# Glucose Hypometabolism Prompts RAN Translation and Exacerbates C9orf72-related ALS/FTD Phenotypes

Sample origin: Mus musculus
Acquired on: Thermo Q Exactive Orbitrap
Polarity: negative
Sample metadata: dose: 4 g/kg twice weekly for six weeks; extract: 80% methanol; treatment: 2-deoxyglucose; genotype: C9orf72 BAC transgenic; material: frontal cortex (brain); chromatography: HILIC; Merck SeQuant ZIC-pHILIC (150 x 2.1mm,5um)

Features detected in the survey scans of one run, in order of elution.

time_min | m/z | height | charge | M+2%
13.05 | 390.954 | 4.4e4 | - | -
13.05 | 119.039 | 4.0e4 | - | -
13.05 | 336.887 | 3.8e4 | - | -
13.05 | 350.901 | 3.5e4 | - | -
13.05 | 229.954 | 3.3e4 | - | -
13.05 | 280.909 | 3.1e4 | - | -
13.05 | 272.883 | 3.0e4 | - | -
13.07 | 194.906 | 1.0e5 | - | -
13.07 | 312.891 | 1.0e5 | - | -
13.07 | 374.846 | 7.4e4 | - | -
13.07 | 272.924 | 5.0e4 | - | -
13.07 | 256.910 | 4.0e4 | - | -
13.07 | 202.943 | 3.8e4 | - | -
13.07 | 346.947 | 3.4e4 | - | -
13.07 | 316.876 | 3.2e4 | - | -
13.10 | 252.924 | 2.3e5 | - | -
13.10 | 234.913 | 1.1e5 | - | -
13.10 | 330.901 | 8.3e4 | - | -
13.10 | 341.012 | 6.4e4 | - | -
13.10 | 369.010 | 4.8e4 | - | -
13.10 | 161.009 | 4.0e4 | - | -
13.10 | 313.004 | 3.2e4 | - | -
13.10 | 348.912 | 3.1e4 | - | -
13.12 | 245.012 | 1.1e5 | - | -
13.12 | 398.955 | 8.6e4 | - | -
13.12 | 436.965 | 5.2e4 | - | -
13.12 | 414.977 | 4.3e4 | - | -
13.14 | 98.967 | 7.1e4 | - | -
13.14 | 483.031 | 6.6e4 | - | -
13.14 | 449.033 | 5.9e4 | - | -
13.16 | 271.033 | 2.1e5 | - | -
13.16 | 210.008 | 7.9e4 | - | -
13.16 | 307.151 | 5.5e4 | - | -
13.16 | 255.995 | 3.7e4 | - | -
13.18 | 272.947 | 9.3e4 | - | -
13.18 | 286.002 | 6.5e4 | - | -
13.18 | 229.023 | 3.3e4 | - | -
13.18 | 271.045 | 3.3e4 | - | -
13.20 | 127.004 | 8.3e4 | - | -
13.20 | 137.003 | 7.6e4 | - | -
13.20 | 686.122 | 5.4e4 | - | -
13.20 | 308.968 | 3.9e4 | - | -
13.20 | 342.557 | 3.5e4 | - | -
13.22 | 133.005 | 1.5e5 | - | -
13.22 | 125.900 | 8.6e4 | - | -
13.22 | 199.097 | 2.9e4 | - | -
13.24 | 199.170 | 4.4e4 | - | -
13.24 | 237.980 | 3.8e4 | - | -
13.24 | 160.061 | 3.6e4 | - | -
13.24 | 677.963 | 2.9e4 | - | -
13.26 | 168.991 | 1.7e5 | - | -
13.26 | 238.977 | 1.4e5 | - | -
13.26 | 132.804 | 1.3e5 | - | -
13.26 | 133.226 | 1.0e5 | - | -
13.26 | 247.166 | 9.7e4 | - | -
13.26 | 133.223 | 4.0e4 | - | -
13.26 | 171.020 | 3.4e4 | - | -
13.28 | 460.027 | 4.0e5 | 1 | -
13.28 | 71.014 | 3.9e5 | - | -
13.28 | 78.959 | 1.9e5 | - | -
13.28 | 725.108 | 1.1e5 | 1 | -
13.28 | 72.993 | 9.0e4 | - | -
13.28 | 141.030 | 7.4e4 | - | -
13.28 | 129.092 | 7.0e4 | - | -
13.28 | 579.986 | 4.7e4 | - | -
13.28 | 558.004 | 4.6e4 | - | -
13.28 | 350.950 | 3.1e4 | - | -
13.30 | 230.991 | 3.6e5 | - | -
13.30 | 138.019 | 1.7e5 | - | -
13.30 | 267.035 | 1.3e5 | - | -
13.30 | 384.032 | 1.3e5 | - | -
13.30 | 139.004 | 9.2e4 | - | -
13.30 | 215.017 | 6.4e4 | - | -
13.30 | 289.017 | 5.8e4 | - | -
13.30 | 496.071 | 4.6e4 | - | -
13.30 | 138.056 | 3.9e4 | - | -
13.33 | 127.003 | 8.9e4 | - | -
13.33 | 482.009 | 8.0e4 | - | -
13.33 | 150.056 | 5.8e4 | - | -
13.33 | 212.075 | 5.3e4 | - | -
13.33 | 290.981 | 5.2e4 | - | -
13.33 | 518.053 | 3.8e4 | - | -
13.33 | 327.060 | 3.7e4 | - | -
13.35 | 349.021 | 2.6e5 | 1 | -
13.35 | 464.946 | 1.2e5 | 1 | -
13.35 | 252.973 | 7.4e4 | - | -
13.35 | 159.010 | 6.6e4 | - | -
13.35 | 351.037 | 6.5e4 | - | -
13.35 | 151.061 | 6.0e4 | - | -
13.35 | 622.080 | 3.9e4 | - | -
13.35 | 158.910 | 3.6e4 | - | -
13.35 | 232.939 | 3.1e4 | - | -
13.35 | 152.071 | 3.0e4 | - | -
13.35 | 176.035 | 3.0e4 | - | -
13.37 | 222.007 | 1.2e5 | - | -
13.37 | 133.028 | 6.8e4 | - | -
13.37 | 348.025 | 6.0e4 | - | -
13.37 | 401.029 | 5.5e4 | - | -
13.37 | 420.091 | 3.8e4 | - | -
13.37 | 333.027 | 3.2e4 | - | -
13.39 | 112.986 | 4.1e5 | - | -
13.39 | 132.975 | 3.9e5 | - | -
13.39 | 112.999 | 2.8e5 | - | -
13.39 | 144.030 | 8.4e4 | - | -
13.39 | 469.203 | 6.5e4 | - | -
13.39 | 303.012 | 6.2e4 | - | -
13.39 | 114.999 | 5.9e4 | - | -
13.39 | 291.027 | 3.9e4 | - | -
13.39 | 393.934 | 3.5e4 | - | -
13.41 | 122.025 | 2.6e5 | - | -
13.41 | 127.003 | 8.5e4 | - | -
13.41 | 141.019 | 7.4e4 | - | -
13.41 | 393.044 | 7.0e4 | - | -
13.41 | 133.001 | 5.1e4 | - | -
13.41 | 145.087 | 3.3e4 | - | -
13.41 | 126.056 | 3.3e4 | - | -
13.41 | 167.002 | 3.1e4 | - | -
13.43 | 115.040 | 2.7e5 | - | -
13.43 | 102.056 | 1.7e5 | - | -
13.43 | 536.068 | 1.2e5 | - | -
13.43 | 115.000 | 7.1e4 | - | -
13.43 | 150.019 | 3.8e4 | - | -
13.43 | 472.908 | 3.7e4 | - | -
13.43 | 119.025 | 3.6e4 | - | -
13.43 | 227.201 | 3.4e4 | - | -
13.45 | 313.969 | 2.3e5 | - | -
13.45 | 357.070 | 1.9e5 | 1 | -
13.45 | 394.930 | 1.3e5 | - | -
13.45 | 315.957 | 1.1e5 | - | -
13.45 | 535.036 | 9.3e4 | 1 | -
13.45 | 391.946 | 6.1e4 | - | -
13.45 | 587.029 | 5.8e4 | - | -
13.45 | 349.054 | 5.7e4 | - | -
13.45 | 685.006 | 4.4e4 | - | -
13.47 | 210.008 | 4.2e5 | 1 | -
13.47 | 392.942 | 2.2e5 | - | -
13.47 | 182.997 | 1.5e5 | - | -
13.47 | 280.013 | 6.7e4 | - | -
13.47 | 163.040 | 6.3e4 | - | -
13.47 | 470.920 | 4.3e4 | - | -
13.47 | 241.002 | 3.2e4 | - | -
13.49 | 235.991 | 1.8e5 | - | -
13.49 | 316.962 | 6.4e4 | - | -
13.49 | 166.975 | 5.9e4 | - | -
13.49 | 212.980 | 3.7e4 | - | -
13.49 | 188.020 | 2.9e4 | - | -
13.49 | 119.039 | 2.9e4 | - | -
13.51 | 315.965 | 1.1e5 | 1 | -
13.51 | 119.039 | 3.6e4 | - | -
13.51 | 195.030 | 3.2e4 | - | -
13.53 | 314.880 | 9.1e4 | - | -
13.56 | 210.992 | 9.0e4 | - | -
13.56 | 115.036 | 4.8e4 | - | -
13.56 | 393.943 | 3.6e4 | - | -
13.60 | 229.035 | 1.6e5 | 1 | -
13.60 | 189.004 | 1.1e5 | - | -
13.60 | 297.070 | 9.6e4 | - | -
13.60 | 395.047 | 4.5e4 | - | -
13.62 | 373.065 | 3.0e5 | 1 | -
13.62 | 165.019 | 1.8e5 | - | -
13.62 | 196.895 | 6.6e4 | - | -
13.62 | 415.021 | 5.0e4 | - | -
13.64 | 254.913 | 2.1e5 | - | -
13.64 | 194.997 | 1.4e5 | - | -
13.64 | 300.039 | 4.2e4 | - | -
13.64 | 237.007 | 3.2e4 | - | -
13.64 | 174.017 | 3.1e4 | - | -
13.66 | 402.995 | 1.9e5 | 1 | -
13.66 | 225.985 | 7.9e4 | - | -
13.66 | 318.094 | 6.2e4 | - | -
13.66 | 535.118 | 5.9e4 | - | -
13.66 | 125.900 | 5.1e4 | - | -
13.66 | 274.003 | 4.6e4 | - | -
13.70 | 416.965 | 6.3e4 | - | -
13.70 | 116.983 | 3.7e4 | - | -
13.70 | 119.030 | 3.1e4 | - | -
13.73 | 341.072 | 3.8e5 | 1 | -
13.73 | 356.999 | 2.5e5 | 1 | -
13.73 | 341.025 | 6.3e4 | - | -
13.73 | 466.943 | 6.2e4 | - | -
13.73 | 398.955 | 3.1e4 | - | -
13.75 | 337.000 | 3.5e5 | 1 | 5
13.75 | 199.969 | 2.1e5 | - | -
13.75 | 170.997 | 1.1e5 | - | -
13.75 | 519.052 | 1.0e5 | - | -
13.75 | 414.977 | 9.4e4 | - | -
13.75 | 378.981 | 4.0e4 | - | -
13.75 | 346.037 | 3.7e4 | - | -
13.77 | 261.072 | 2.7e5 | 1 | -
13.77 | 388.965 | 2.1e5 | 1 | -
13.77 | 243.062 | 8.2e4 | - | -
13.77 | 481.050 | 7.8e4 | - | -
13.77 | 387.969 | 5.5e4 | - | -
13.77 | 390.954 | 5.2e4 | - | -
13.77 | 318.989 | 3.5e4 | - | -
13.77 | 373.100 | 3.4e4 | - | -
13.77 | 253.013 | 3.3e4 | - | -
13.79 | 310.988 | 1.2e5 | - | -
13.79 | 503.125 | 1.0e5 | 1 | -
13.79 | 204.981 | 3.8e4 | - | -
13.79 | 175.036 | 3.1e4 | - | -
13.81 | 169.014 | 4.2e4 | - | -
13.81 | 97.029 | 3.9e4 | - | -
13.83 | 709.121 | 6.8e4 | - | -
13.83 | 160.025 | 6.2e4 | - | -
13.85 | 125.900 | 7.7e4 | - | -
13.85 | 731.104 | 3.7e4 | - | -
13.88 | 633.126 | 1.1e5 | 1 | -
13.88 | 200.056 | 3.1e4 | - | -
13.90 | 152.986 | 3.7e5 | - | -
13.90 | 272.000 | 1.8e5 | - | -
13.90 | 304.078 | 1.2e5 | - | -
13.90 | 505.988 | 8.6e4 | - | -
13.90 | 338.066 | 8.4e4 | - | -
13.90 | 306.067 | 6.0e4 | - | -
13.92 | 229.046 | 1.6e5 | - | -
13.92 | 182.997 | 1.5e5 | - | -
13.92 | 655.108 | 3.2e4 | - | -
13.94 | 122.025 | 2.4e5 | - | -
13.94 | 190.036 | 1.2e5 | - | -
13.94 | 315.014 | 5.1e4 | - | -
13.96 | 184.985 | 2.2e5 | - | -
13.96 | 282.029 | 5.7e4 | - | -
13.98 | 262.963 | 3.3e4 | - | -
14.01 | 317.099 | 9.2e4 | - | -
14.01 | 268.024 | 8.6e4 | - | -
14.03 | 259.013 | 1.6e5 | - | -
14.03 | 234.913 | 1.5e5 | - | -
14.03 | 330.901 | 1.4e5 | 1 | -
14.03 | 312.891 | 1.1e5 | - | -
14.03 | 209.030 | 8.9e4 | - | -
14.03 | 348.912 | 6.7e4 | - | -
14.03 | 273.008 | 6.7e4 | - | -
14.03 | 139.007 | 4.1e4 | - | -
14.03 | 270.935 | 3.2e4 | - | -
14.03 | 408.878 | 3.2e4 | - | -
14.03 | 356.898 | 2.9e4 | - | -
14.05 | 252.924 | 3.7e5 | - | -
14.05 | 122.025 | 2.3e5 | - | -
14.05 | 253.924 | 4.4e4 | - | -
14.07 | 154.975 | 1.0e5 | - | -
14.07 | 390.981 | 4.8e4 | - | -
14.09 | 254.991 | 4.4e4 | - | -
14.09 | 260.976 | 4.3e4 | - | -
14.09 | 119.030 | 3.7e4 | - | -
14.09 | 206.030 | 3.7e4 | - | -
14.09 | 193.996 | 3.1e4 | - | -
14.12 | 218.013 | 8.4e4 | - | -
14.12 | 254.034 | 4.2e4 | - | -
14.12 | 152.002 | 3.9e4 | - | -
14.12 | 119.039 | 3.7e4 | - | -
14.14 | 122.025 | 2.3e5 | - | -
14.14 | 118.998 | 8.5e4 | - | -
14.14 | 213.007 | 5.0e4 | - | -
14.14 | 277.002 | 4.8e4 | - | -
14.14 | 219.051 | 4.1e4 | - | -
14.14 | 188.020 | 4.0e4 | - | -
14.14 | 302.010 | 3.3e4 | - | -
14.14 | 332.021 | 3.0e4 | - | -
14.16 | 459.066 | 5.2e4 | - | -
14.16 | 267.029 | 3.9e4 | - | -
14.18 | 588.075 | 1.1e5 | 1 | -
14.18 | 131.082 | 5.1e4 | - | -
14.20 | 119.030 | 3.3e4 | - | -
14.24 | 489.076 | 6.6e4 | - | -
14.24 | 203.056 | 3.1e4 | - | -
14.26 | 423.042 | 7.0e4 | - | -
14.26 | 443.097 | 4.6e4 | - | -
14.26 | 303.225 | 4.4e4 | - | -
14.26 | 158.127 | 3.3e4 | - | -
14.29 | 325.065 | 3.2e5 | 1 | -
14.29 | 443.016 | 2.6e5 | 1 | -
14.29 | 241.980 | 1.4e5 | - | -
14.29 | 313.004 | 1.1e5 | - | -
14.29 | 303.101 | 1.1e5 | - | -
14.29 | 181.014 | 1.1e5 | - | -
14.29 | 303.069 | 1.0e5 | - | -
14.29 | 403.008 | 9.2e4 | 1 | -
14.29 | 629.156 | 9.0e4 | 1 | -
14.29 | 529.098 | 7.9e4 | - | -
14.29 | 127.003 | 7.7e4 | - | -
14.29 | 125.900 | 6.1e4 | - | -
14.29 | 303.060 | 5.7e4 | - | -
14.29 | 479.037 | 4.0e4 | - | -
14.29 | 485.034 | 3.2e4 | - | -
14.29 | 135.050 | 3.0e4 | - | -
14.29 | 347.047 | 3.0e4 | - | -
14.31 | 461.027 | 2.7e5 | 1 | -
14.31 | 511.105 | 5.0e4 | - | -
14.33 | 565.097 | 1.3e5 | 1 | -
14.33 | 495.110 | 6.4e4 | - | -
14.33 | 75.773 | 5.6e4 | - | -
14.33 | 381.061 | 4.4e4 | - | -
14.33 | 475.087 | 3.7e4 | - | -
14.33 | 257.176 | 3.4e4 | - | -
14.33 | 312.008 | 2.9e4 | - | -
14.35 | 261.007 | 1.4e5 | - | -
14.35 | 665.068 | 8.5e4 | 1 | -
14.35 | 445.025 | 4.2e4 | - | -
14.35 | 400.066 | 4.0e4 | - | -
14.37 | 122.025 | 2.5e5 | - | -
14.37 | 332.030 | 1.0e5 | 2 | -
14.37 | 657.095 | 8.4e4 | 1 | -
14.39 | 175.998 | 2.4e5 | - | -
14.41 | 195.992 | 4.1e5 | - | -
14.41 | 159.114 | 1.3e5 | - | -
14.41 | 329.028 | 4.4e4 | - | -
14.41 | 426.022 | 4.3e4 | - | -
14.43 | 194.906 | 2.6e5 | - | -
14.43 | 374.986 | 1.3e5 | - | -
14.45 | 593.158 | 6.6e4 | 1 | -
14.45 | 294.029 | 6.2e4 | - | -
14.45 | 450.981 | 4.6e4 | - | -
14.45 | 119.030 | 3.3e4 | - | -
14.47 | 387.060 | 4.9e4 | - | -
14.50 | 252.924 | 1.3e5 | - | -
14.50 | 234.914 | 5.8e4 | - | -
14.52 | 271.057 | 2.9e5 | 1 | -
14.52 | 229.046 | 1.5e5 | - | -
14.52 | 387.045 | 5.8e4 | - | -
14.52 | 330.901 | 5.7e4 | - | -
14.54 | 122.025 | 2.4e5 | - | -
14.54 | 312.891 | 4.3e4 | - | -
14.54 | 138.987 | 3.5e4 | - | -
14.56 | 207.992 | 4.5e4 | - | -
14.56 | 444.904 | 4.1e4 | - | -
14.56 | 290.946 | 4.1e4 | - | -
14.56 | 186.965 | 3.8e4 | - | -
14.56 | 340.931 | 3.3e4 | - | -
14.58 | 366.927 | 1.9e5 | 1 | 10
14.58 | 287.953 | 1.6e5 | - | -
14.58 | 262.953 | 1.6e5 | - | -
14.58 | 209.976 | 1.4e5 | - | -
14.58 | 351.057 | 1.4e5 | 1 | -
14.58 | 471.065 | 1.3e5 | 1 | -
14.58 | 132.995 | 1.0e5 | - | -
14.58 | 270.939 | 9.4e4 | - | -
14.58 | 306.005 | 6.7e4 | - | -
14.58 | 289.949 | 6.6e4 | - | -
14.58 | 348.915 | 5.0e4 | - | -
14.58 | 198.954 | 3.3e4 | - | -
14.60 | 168.981 | 1.2e5 | - | -
14.60 | 365.930 | 4.8e4 | - | -
14.60 | 457.050 | 3.0e4 | - | -
14.60 | 269.942 | 2.9e4 | - | -
14.63 | 166.975 | 4.3e5 | - | -
14.63 | 241.002 | 2.0e5 | 1 | 40
14.63 | 268.024 | 8.0e4 | - | -
14.63 | 119.039 | 5.2e4 | - | -
14.63 | 322.929 | 4.8e4 | - | -
14.63 | 345.024 | 3.4e4 | - | -
14.63 | 217.976 | 3.0e4 | - | -
14.65 | 387.035 | 2.7e5 | 1 | -
14.65 | 244.952 | 9.6e4 | - | -
14.67 | 119.039 | 3.1e4 | - | -
14.69 | 604.069 | 3.0e5 | 1 | -
14.69 | 127.003 | 7.4e4 | - | -
14.69 | 176.926 | 6.4e4 | - | -
14.69 | 182.997 | 5.8e4 | - | -
14.69 | 463.999 | 5.1e4 | - | -
14.69 | 210.992 | 4.9e4 | - | -
14.69 | 272.008 | 4.8e4 | - | -
14.69 | 96.963 | 3.6e4 | - | -
14.69 | 331.891 | 3.5e4 | - | -
14.69 | 222.992 | 3.4e4 | - | -
14.71 | 264.942 | 4.4e5 | - | -
14.71 | 98.956 | 2.9e5 | - | -
14.71 | 253.914 | 8.1e4 | - | -
14.71 | 272.914 | 8.0e4 | - | -
14.71 | 218.944 | 5.9e4 | - | -
14.71 | 253.002 | 4.0e4 | - | -
14.71 | 167.504 | 3.6e4 | - | -
14.74 | 196.923 | 2.9e5 | - | -
14.74 | 122.025 | 2.3e5 | - | -
14.74 | 216.909 | 1.3e5 | - | -
14.74 | 175.937 | 5.7e4 | - | -
14.74 | 196.932 | 5.6e4 | - | -
14.74 | 195.927 | 4.9e4 | - | -
14.74 | 178.963 | 4.9e4 | - | -
14.74 | 216.918 | 4.5e4 | - | -
14.74 | 286.971 | 4.4e4 | - | -
14.74 | 97.959 | 4.3e4 | - | -
14.74 | 119.030 | 3.4e4 | - | -
14.76 | 336.016 | 3.5e5 | 1 | -
14.76 | 330.892 | 1.8e5 | - | -
14.76 | 288.987 | 1.1e5 | - | -
14.76 | 254.911 | 9.0e4 | - | -
14.76 | 254.904 | 6.7e4 | - | -
14.76 | 386.986 | 3.6e4 | - | -
14.76 | 200.944 | 3.5e4 | - | -
14.78 | 271.925 | 2.0e5 | 1 | -
14.78 | 272.922 | 2.0e5 | - | -
14.78 | 187.025 | 1.9e5 | - | -
14.78 | 137.003 | 1.4e5 | - | -
14.78 | 426.879 | 8.0e4 | 1 | -
14.78 | 158.009 | 7.9e4 | - | -
14.78 | 125.900 | 6.3e4 | - | -
14.80 | 344.029 | 6.2e4 | - | -
14.80 | 204.999 | 4.2e4 | - | -
14.82 | 272.883 | 1.1e5 | - | -
